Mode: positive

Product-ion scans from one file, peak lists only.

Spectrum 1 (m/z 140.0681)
#mass/charge, Rel. Int. %
69.8839, 100
74.0964, 19
98.1098, 14
85.8790, 13
110.9672, 13
134.1079, 13
135.9252, 12

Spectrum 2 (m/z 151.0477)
#mass/charge, Rel. Int. %
70.3324, 100
151.0476, 21
95.0116, 16

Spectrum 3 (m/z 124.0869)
#mass/charge, Rel. Int. %
69.7924, 100
76.8620, 15
94.2300, 15
73.9993, 14
71.6531, 13

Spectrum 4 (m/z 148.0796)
#mass/charge, Rel. Int. %
65.0388, 100
62.9904, 38
125.8950, 32
124.0684, 32
72.9370, 32
56.0500, 31

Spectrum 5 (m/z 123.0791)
#mass/charge, Rel. Int. %
82.0524, 100
71.0286, 14
71.0134, 3

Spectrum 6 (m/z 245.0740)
#mass/charge, Rel. Int. %
104.1069, 100
245.0742, 96
70.5971, 20
56.1731, 6
111.6644, 5
67.4035, 5

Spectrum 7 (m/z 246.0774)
#mass/charge, Rel. Int. %
246.0770, 100
195.9951, 12
195.0872, 12
100.9408, 3

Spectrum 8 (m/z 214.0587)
#mass/charge, Rel. Int. %
69.3593, 100
195.0873, 40
97.2014, 12
53.7272, 10
163.3556, 10
62.4449, 10

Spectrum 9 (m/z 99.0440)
#mass/charge, Rel. Int. %
70.3541, 100

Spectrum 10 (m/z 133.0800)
#mass/charge, Rel. Int. %
91.0581, 100
90.0548, 67
69.8081, 63
133.0798, 54
118.6041, 9
103.8151, 8
81.4831, 8

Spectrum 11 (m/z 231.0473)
#mass/charge, Rel. Int. %
231.0473, 100
195.0875, 18
194.1577, 17
69.9643, 7
196.0452, 6
195.9973, 5
193.9297, 2
196.0090, 2
88.1222, 2
100.1197, 1
70.0654, 1
184.9038, 1
185.0926, 1
194.1170, 1

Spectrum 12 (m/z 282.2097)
#mass/charge, Rel. Int. %
165.1311, 100
194.1580, 6
103.0388, 5

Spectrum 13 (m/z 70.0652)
#mass/charge, Rel. Int. %
70.0651, 100
68.0496, 2

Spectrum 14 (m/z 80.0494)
#mass/charge, Rel. Int. %
62.0889, 100
61.0921, 20
69.9921, 8
60.0748, 5
80.0494, 4
58.0701, 2

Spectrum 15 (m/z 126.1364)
#mass/charge, Rel. Int. %
81.1345, 100
80.1311, 37
69.9805, 12
70.0406, 12
63.1019, 3
57.4743, 2
73.5341, 2
87.4048, 2
61.4918, 2
62.3903, 2
78.3559, 2

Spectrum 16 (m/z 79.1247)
#mass/charge, Rel. Int. %
62.0984, 100
61.0921, 59
79.1248, 29
60.0748, 3

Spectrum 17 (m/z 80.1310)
#mass/charge, Rel. Int. %
63.0924, 100
62.0888, 97
61.0921, 9
61.0782, 5

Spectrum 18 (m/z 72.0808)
#mass/charge, Rel. Int. %
56.0578, 100
55.0544, 28
72.0810, 18
58.0609, 18
57.0530, 10
61.0104, 4
69.5573, 4
54.0421, 2

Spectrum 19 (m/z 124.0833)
#mass/charge, Rel. Int. %
83.9296, 100
119.9506, 52
101.9402, 40
80.0575, 22
116.9717, 18
85.9453, 8
67.9349, 8
55.9346, 8
100.9532, 6
114.9713, 6
118.9628, 6
82.9418, 5
103.9557, 5
96.0443, 4

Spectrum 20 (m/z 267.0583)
#mass/charge, Rel. Int. %
267.0583, 100
195.9969, 22
59.0313, 10
77.0416, 9
194.1165, 6
193.9312, 4
75.0255, 3
61.0105, 2
93.0368, 2
71.0391, 1
195.1031, 1
195.1739, 1
106.0933, 1
73.0092, 1

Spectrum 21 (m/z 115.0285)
#mass/charge, Rel. Int. %
115.0287, 100
71.0259, 47
97.0052, 27
72.0290, 6
98.0082, 6
97.0181, 4
70.0651, 1

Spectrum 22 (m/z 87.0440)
#mass/charge, Rel. Int. %
87.0440, 100
70.0651, 22
69.0699, 20
59.0494, 8
68.9969, 4

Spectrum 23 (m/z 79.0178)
#mass/charge, Rel. Int. %
79.0215, 100
77.0386, 89
61.0921, 66
69.7406, 56
60.9866, 46
70.1837, 42
70.2090, 40
56.9651, 31
63.9980, 22
62.0983, 12
53.0388, 11
71.6933, 11
53.9699, 10
50.4285, 9

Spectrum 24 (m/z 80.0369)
#mass/charge, Rel. Int. %
80.0367, 100
54.0341, 86
53.0262, 51
52.0184, 31

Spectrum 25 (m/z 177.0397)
#mass/charge, Rel. Int. %
177.0396, 100
149.0233, 66
167.0553, 46
166.9456, 38
169.0346, 28
149.0442, 19
114.9714, 16
98.9841, 15
128.9503, 12
151.0238, 11
135.9452, 9
55.9346, 7
153.9557, 5
146.9612, 4

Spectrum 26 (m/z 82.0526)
#mass/charge, Rel. Int. %
55.0545, 100
71.6767, 94
65.5626, 49
68.0494, 23
71.1071, 4
53.0387, 4
76.2386, 3

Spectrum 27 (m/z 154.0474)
#mass/charge, Rel. Int. %
55.9346, 100
109.9585, 52
114.9711, 23
68.9429, 18
128.9504, 15
116.9659, 12
67.0542, 8
80.9449, 5
130.9819, 5
108.0444, 4
81.0698, 3
108.0810, 3
131.9508, 3
80.0576, 2

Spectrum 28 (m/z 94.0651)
#mass/charge, Rel. Int. %
94.0650, 100
77.1201, 7
76.1137, 3
69.6497, 2
78.1264, 2
67.0541, 2
70.2123, 1

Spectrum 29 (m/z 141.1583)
#mass/charge, Rel. Int. %
113.9638, 100
70.0936, 56
56.9425, 42
69.9794, 40
51.9127, 39
67.0032, 36
72.9372, 23
131.9748, 15
70.0993, 11
97.9689, 10
84.9454, 7

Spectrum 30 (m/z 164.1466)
#mass/charge, Rel. Int. %
55.9347, 100
118.9429, 45
90.9478, 42
135.9451, 34
119.9755, 25
136.9532, 22
74.9527, 22
70.9532, 15
105.9345, 15
72.9371, 13
153.9558, 13
91.9554, 10
73.9449, 5
123.9452, 5
